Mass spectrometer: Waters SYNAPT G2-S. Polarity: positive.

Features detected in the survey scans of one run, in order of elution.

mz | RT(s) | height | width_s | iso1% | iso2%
217.081 | 719 | 1.8e2 | 75 | - | -
149.071 | 719 | 1.8e2 | 43 | - | -
229.106 | 724 | 4.7e2 | 39 | - | -
669.465 | 724 | 4.3e2 | 20 | 63 | -
666.981 | 724 | 3.7e2 | 11 | - | -
126.066 | 724 | 2.8e2 | 64 | - | -
271.114 | 724 | 2.7e2 | 166 | - | -
180.066 | 724 | 2.6e2 | 39 | - | -
289.158 | 724 | 2.5e2 | 31 | - | -
220.205 | 724 | 2.5e2 | 47 | - | -
179.129 | 724 | 2.0e2 | 103 | - | -
228.269 | 724 | 1.9e2 | 28 | - | -
192.113 | 724 | 1.9e2 | 114 | - | -
269.171 | 724 | 1.6e2 | 20 | - | -
123.092 | 728 | 1.4e3 | 246 | - | -
111.092 | 728 | 7.4e2 | 78 | - | -
285.132 | 728 | 4.6e2 | 32 | - | -
351.099 | 728 | 3.3e2 | 36 | - | -
329.229 | 728 | 3.2e2 | 91 | - | -
181.109 | 728 | 2.6e2 | 39 | - | -
244.122 | 728 | 2.2e2 | 39 | - | -
375.251 | 728 | 1.7e2 | 28 | - | -
473.345 | 728 | 1.5e2 | 43 | - | -
220.112 | 731 | 5.0e2 | 40 | - | -
165.102 | 731 | 3.5e2 | 95 | - | -
781.146 | 731 | 2.7e2 | 23 | - | -
191.104 | 731 | 2.6e2 | 44 | - | -
326.377 | 731 | 2.5e2 | 55 | - | -
548.825 | 731 | 1.6e2 | 24 | - | -
758.217 | 736 | 5.3e2 | 39 | - | -
759.219 | 736 | 4.7e2 | 44 | 70 | -
130.160 | 736 | 3.7e2 | 83 | - | -
195.123 | 736 | 3.3e2 | 68 | - | -
355.277 | 736 | 3.0e2 | 36 | - | -
295.151 | 736 | 2.6e2 | 107 | - | -
371.167 | 736 | 2.1e2 | 20 | - | -
174.082 | 739 | 1.0e3 | 239 | - | -
187.094 | 739 | 6.8e2 | 258 | - | -
200.862 | 739 | 5.0e2 | 91 | - | -
150.091 | 739 | 3.8e2 | 39 | - | -
779.144 | 739 | 3.3e2 | 31 | - | -
307.149 | 739 | 2.8e2 | 20 | - | -
299.182 | 739 | 2.6e2 | 72 | - | -
202.134 | 739 | 2.3e2 | 20 | - | -
241.104 | 739 | 2.2e2 | 47 | - | -
316.181 | 739 | 1.9e2 | 24 | - | -
167.092 | 744 | 3.0e2 | 24 | - | -
275.162 | 744 | 2.2e2 | 39 | - | -
307.184 | 744 | 2.2e2 | 47 | - | -
230.248 | 747 | 7.6e2 | 154 | - | -
162.102 | 747 | 7.4e2 | 62 | - | -
317.119 | 747 | 5.7e2 | 72 | - | -
301.899 | 747 | 3.3e2 | 67 | - | -
698.487 | 747 | 2.9e2 | 15 | - | -
178.159 | 747 | 2.9e2 | 122 | - | -
335.220 | 747 | 2.6e2 | 60 | - | -
136.049 | 747 | 2.5e2 | 43 | - | -
284.910 | 747 | 2.3e2 | 28 | - | -
136.112 | 752 | 8.3e2 | 170 | - | -
696.006 | 752 | 2.3e2 | 23 | - | -
243.084 | 752 | 2.2e2 | 87 | - | -
160.087 | 752 | 1.9e2 | 52 | - | -
467.203 | 755 | 1.3e3 | 20 | - | -
151.123 | 755 | 4.2e2 | 60 | - | -
151.087 | 755 | 4.1e2 | 55 | - | -
250.179 | 755 | 3.9e2 | 47 | - | -
235.129 | 755 | 3.0e2 | 67 | - | -
200.238 | 755 | 2.8e2 | 95 | - | -
121.089 | 755 | 2.4e2 | 95 | - | -
280.096 | 755 | 2.3e2 | 80 | - | -
312.258 | 755 | 2.3e2 | 36 | - | -
272.192 | 755 | 2.2e2 | 60 | - | -
172.153 | 755 | 2.2e2 | 78 | - | -
262.133 | 755 | 2.0e2 | 20 | - | -
354.284 | 759 | 5.7e2 | 166 | - | -
293.174 | 759 | 5.2e2 | 32 | - | -
164.118 | 759 | 4.5e2 | 67 | - | -
483.178 | 759 | 4.0e2 | 20 | - | -
171.063 | 759 | 3.3e2 | 35 | - | -
280.190 | 759 | 2.9e2 | 20 | - | -
190.134 | 759 | 2.3e2 | 67 | - | -
127.087 | 759 | 2.2e2 | 36 | - | -
182.190 | 759 | 2.0e2 | 43 | - | -
325.198 | 759 | 1.9e2 | 64 | - | -
399.177 | 763 | 5.7e2 | 15 | - | -
242.847 | 763 | 4.4e2 | 44 | - | -
369.296 | 763 | 3.1e2 | 60 | - | -
307.188 | 763 | 2.8e2 | 31 | - | -
217.079 | 763 | 2.2e2 | 36 | - | -
349.182 | 763 | 1.9e2 | 104 | - | -
188.129 | 763 | 1.8e2 | 47 | - | -
179.064 | 767 | 1.3e3 | 242 | - | -
189.113 | 767 | 5.9e2 | 41 | - | -
259.152 | 767 | 2.9e2 | 31 | - | -
144.083 | 767 | 2.9e2 | 36 | - | -
152.083 | 767 | 2.6e2 | 43 | - | -
260.947 | 767 | 1.7e2 | 28 | - | -
158.096 | 771 | 1.1e3 | 87 | - | -
287.146 | 771 | 4.2e2 | 75 | - | -
231.084 | 771 | 2.5e2 | 83 | - | -
190.110 | 771 | 2.3e2 | 62 | - | -
194.130 | 771 | 2.3e2 | 70 | - | -
207.099 | 771 | 2.2e2 | 32 | - | -
269.865 | 771 | 1.8e2 | 47 | - | -
258.820 | 771 | 1.7e2 | 47 | - | -
166.136 | 771 | 1.3e2 | 55 | - | -
137.108 | 775 | 7.8e2 | 31 | - | -
236.167 | 775 | 5.9e2 | 70 | - | -
361.146 | 775 | 5.5e2 | 39 | - | -
250.176 | 775 | 3.8e2 | 20 | - | -
263.163 | 775 | 3.0e2 | 28 | - | -
224.031 | 775 | 2.5e2 | 39 | - | -
184.979 | 775 | 1.9e2 | 35 | - | -
168.082 | 775 | 1.9e2 | 24 | - | -
317.121 | 780 | 5.3e2 | 68 | - | -
177.113 | 780 | 4.9e2 | 41 | - | -
118.065 | 780 | 2.6e2 | 39 | - | -
192.139 | 780 | 2.6e2 | 75 | - | -
165.048 | 780 | 2.6e2 | 36 | - | -
429.244 | 780 | 2.5e2 | 31 | - | -
130.066 | 783 | 5.5e2 | 36 | - | -
317.134 | 783 | 3.4e2 | 103 | - | -
172.112 | 783 | 2.5e2 | 24 | - | -
184.112 | 783 | 2.4e2 | 95 | - | -
191.103 | 783 | 2.3e2 | 32 | - | -
308.206 | 783 | 2.2e2 | 28 | - | -
176.108 | 783 | 1.3e2 | 28 | - | -
148.087 | 786 | 1.2e3 | 171 | - | -
185.115 | 786 | 7.9e2 | 72 | - | -
245.136 | 786 | 4.5e2 | 98 | - | -
156.080 | 786 | 4.1e2 | 36 | - | -
153.114 | 786 | 3.7e2 | 23 | - | -
258.138 | 786 | 3.6e2 | 47 | - | -
221.116 | 786 | 3.6e2 | 44 | - | -
289.124 | 786 | 3.3e2 | 23 | - | -
165.114 | 791 | 1.5e3 | 23 | - | -
102.128 | 791 | 1.5e3 | 12 | - | -
371.161 | 791 | 1.4e3 | 41 | - | -
360.243 | 791 | 1.3e3 | 88 | - | -
252.876 | 791 | 9.5e2 | 16 | - | -
301.162 | 791 | 8.7e2 | 99 | - | -
331.208 | 791 | 7.9e2 | 250 | - | -
342.869 | 791 | 5.6e2 | 20 | - | -
207.110 | 791 | 4.9e2 | 95 | - | -
259.115 | 791 | 4.5e2 | 250 | - | -
134.072 | 791 | 4.0e2 | 44 | - | -
359.203 | 791 | 3.4e2 | 31 | - | -
139.915 | 791 | 1.9e2 | 31 | - | -
107.967 | 795 | 2.0e3 | 36 | - | -
144.983 | 795 | 1.8e3 | 32 | - | -
213.110 | 795 | 1.5e3 | 242 | - | -
105.954 | 795 | 1.5e3 | 25 | - | -
443.203 | 795 | 1.1e3 | 13 | - | -
110.072 | 795 | 1.0e3 | 119 | - | -
410.855 | 795 | 9.4e2 | 16 | - | -
123.941 | 795 | 9.3e2 | 20 | - | -
146.981 | 795 | 8.7e2 | 33 | - | -
437.874 | 795 | 8.6e2 | 16 | - | -
259.915 | 795 | 8.5e2 | 13 | - | -
178.123 | 795 | 8.2e2 | 28 | - | -
166.098 | 795 | 7.5e2 | 254 | - | -
175.955 | 795 | 7.1e2 | 16 | - | -
284.909 | 795 | 7.0e2 | 13 | - | -
412.853 | 795 | 6.5e2 | 13 | - | -
310.833 | 795 | 5.4e2 | 20 | - | -
426.828 | 795 | 5.0e2 | 16 | - | -
546.829 | 795 | 4.4e2 | 13 | - | -
221.163 | 795 | 3.6e2 | 13 | - | -
273.130 | 795 | 3.2e2 | 44 | - | -
480.838 | 795 | 3.0e2 | 13 | - | -
307.150 | 795 | 2.3e2 | 36 | - | -
247.167 | 799 | 8.0e2 | 36 | - | -
261.128 | 799 | 7.0e2 | 25 | - | -
290.073 | 799 | 5.6e2 | 40 | - | -
130.959 | 808 | 2.0e3 | 16 | - | -
137.965 | 808 | 1.5e3 | 16 | - | -
132.955 | 808 | 1.2e3 | 20 | - | -
121.958 | 808 | 1.1e3 | 20 | - | -
133.064 | 808 | 1.0e3 | 15 | - | -
134.955 | 808 | 8.3e2 | 16 | - | -
109.960 | 808 | 6.4e2 | 24 | - | -
149.954 | 808 | 5.6e2 | 36 | - | -
197.916 | 808 | 5.0e2 | 20 | - | -
108.962 | 811 | 1.3e3 | 20 | - | -
156.890 | 811 | 1.1e3 | 20 | - | -
109.969 | 811 | 8.7e2 | 20 | - | -
184.885 | 811 | 5.4e2 | 23 | - | -
241.884 | 811 | 5.0e2 | 16 | - | -
115.980 | 815 | 3.5e2 | 34 | - | -
104.009 | 815 | 2.2e2 | 43 | - | -
153.948 | 815 | 2.1e2 | 24 | - | -
230.890 | 819 | 9.2e2 | 16 | - | -
111.969 | 819 | 7.6e2 | 28 | - | -
102.013 | 819 | 7.4e2 | 31 | - | -
138.961 | 819 | 4.8e2 | 34 | - | -
193.931 | 819 | 4.4e2 | 52 | - | -
130.007 | 819 | 3.7e2 | 23 | - | -
301.074 | 819 | 3.3e2 | 60 | - | -
201.887 | 823 | 1.0e3 | 48 | - | -
101.940 | 823 | 7.4e2 | 52 | - | -
357.842 | 823 | 5.2e2 | 24 | - | -
112.978 | 823 | 3.9e2 | 23 | - | -
258.887 | 823 | 3.6e2 | 36 | - | -
218.867 | 823 | 3.4e2 | 31 | - | -
100.932 | 823 | 3.4e2 | 39 | - | -
113.940 | 823 | 3.2e2 | 43 | - | -
118.065 | 823 | 2.3e2 | 39 | - | -
191.940 | 827 | 1.8e3 | 40 | - | -
114.971 | 827 | 1.5e3 | 40 | - | -
172.977 | 827 | 1.2e3 | 40 | - | -
131.951 | 827 | 9.8e2 | 40 | - | -
276.883 | 827 | 5.2e2 | 32 | - | -
135.993 | 827 | 4.6e2 | 48 | - | -
127.979 | 827 | 4.0e2 | 31 | - | -
219.898 | 827 | 3.9e2 | 63 | - | -
234.862 | 827 | 3.4e2 | 47 | - | -
219.933 | 827 | 2.7e2 | 13 | - | -
280.867 | 827 | 2.3e2 | 16 | - | -
375.854 | 827 | 1.8e2 | 52 | - | -
103.008 | 827 | 1.5e2 | 59 | - | -
234.940 | 827 | 1.4e2 | 47 | - | -
130.967 | 831 | 2.0e3 | 39 | - | -
112.956 | 831 | 1.8e3 | 67 | - | -
167.917 | 831 | 1.6e3 | 67 | - | -
192.948 | 831 | 1.3e3 | 71 | - | -
124.956 | 831 | 7.5e2 | 47 | - | -
160.965 | 831 | 4.8e2 | 39 | - | -
192.928 | 831 | 3.2e2 | 36 | - | -
114.959 | 831 | 3.2e2 | 55 | - | -
226.964 | 831 | 2.7e2 | 20 | - | -
246.893 | 831 | 2.5e2 | 58 | - | -
193.944 | 831 | 2.5e2 | 28 | - | -
174.939 | 831 | 1.5e2 | 24 | - | -
157.897 | 831 | 1.3e2 | 20 | - | -
196.409 | 831 | 1.3e2 | 23 | - | -
117.935 | 835 | 2.0e3 | 67 | - | -
262.858 | 835 | 9.9e2 | 32 | 13 | -
247.892 | 835 | 9.1e2 | 71 | - | -
197.909 | 835 | 4.1e2 | 39 | - | -
238.935 | 835 | 2.8e2 | 31 | - | -
110.961 | 835 | 2.4e2 | 34 | - | -
161.096 | 835 | 2.1e2 | 28 | - | -
115.939 | 835 | 1.7e2 | 28 | - | -
181.072 | 839 | 3.7e2 | 85 | - | -
321.886 | 839 | 3.0e2 | 52 | - | -
389.819 | 839 | 1.3e2 | 31 | - | -
392.813 | 842 | 3.8e2 | 50 | - | -
150.915 | 842 | 3.7e2 | 67 | - | -
411.755 | 842 | 3.2e2 | 36 | - | -
193.949 | 842 | 2.9e2 | 23 | - | -
233.879 | 842 | 2.1e2 | 28 | - | -
153.067 | 842 | 1.6e2 | 15 | - | -
425.781 | 842 | 1.6e2 | 24 | - | -
261.907 | 842 | 1.6e2 | 39 | - | -
317.855 | 842 | 1.3e2 | 58 | - | -
138.957 | 842 | 1.0e2 | 28 | - | -
216.934 | 847 | 2.5e2 | 44 | - | -
408.852 | 847 | 2.3e2 | 16 | - | -
172.862 | 847 | 2.2e2 | 36 | - | -
122.960 | 847 | 1.7e2 | 40 | - | -
177.902 | 850 | 3.6e2 | 74 | - | -
357.836 | 850 | 3.4e2 | 31 | - | -
210.926 | 850 | 1.8e2 | 52 | - | -
386.832 | 850 | 1.4e2 | 42 | - | -
194.928 | 855 | 4.6e2 | 63 | - | -
329.845 | 855 | 2.4e2 | 31 | - | -
206.948 | 855 | 1.7e2 | 39 | - | -
128.952 | 855 | 8.9e1 | 31 | - | -
168.915 | 858 | 1.4e2 | 32 | - | -
425.832 | 858 | 1.3e2 | 31 | - | -
269.909 | 863 | 5.1e2 | 50 | - | -
229.144 | 863 | 4.0e2 | 32 | - | -
191.933 | 863 | 3.9e2 | 66 | - | -
310.937 | 863 | 1.8e2 | 27 | - | -
190.953 | 863 | 1.7e2 | 27 | - | -
118.922 | 863 | 1.5e2 | 27 | - | -
197.899 | 863 | 1.5e2 | 40 | - | -
339.829 | 863 | 1.3e2 | 27 | - | -
412.798 | 863 | 9.1e1 | 27 | - | -
219.929 | 866 | 3.7e2 | 42 | - | -
263.901 | 866 | 2.6e2 | 40 | - | -
185.927 | 866 | 1.9e2 | 55 | - | -
266.916 | 866 | 1.8e2 | 63 | - | -
252.897 | 866 | 1.4e2 | 36 | - | -
178.909 | 866 | 1.2e2 | 23 | - | -
180.918 | 866 | 1.0e2 | 27 | - | -
156.041 | 870 | 4.6e2 | 67 | - | -
153.916 | 874 | 3.4e2 | 19 | - | -
125.072 | 874 | 1.3e2 | 19 | - | -
112.978 | 874 | 1.1e2 | 27 | - | -
141.072 | 874 | 1.0e2 | 19 | - | -
328.876 | 878 | 1.1e2 | 16 | - | -
301.073 | 889 | 3.3e2 | 18 | - | -
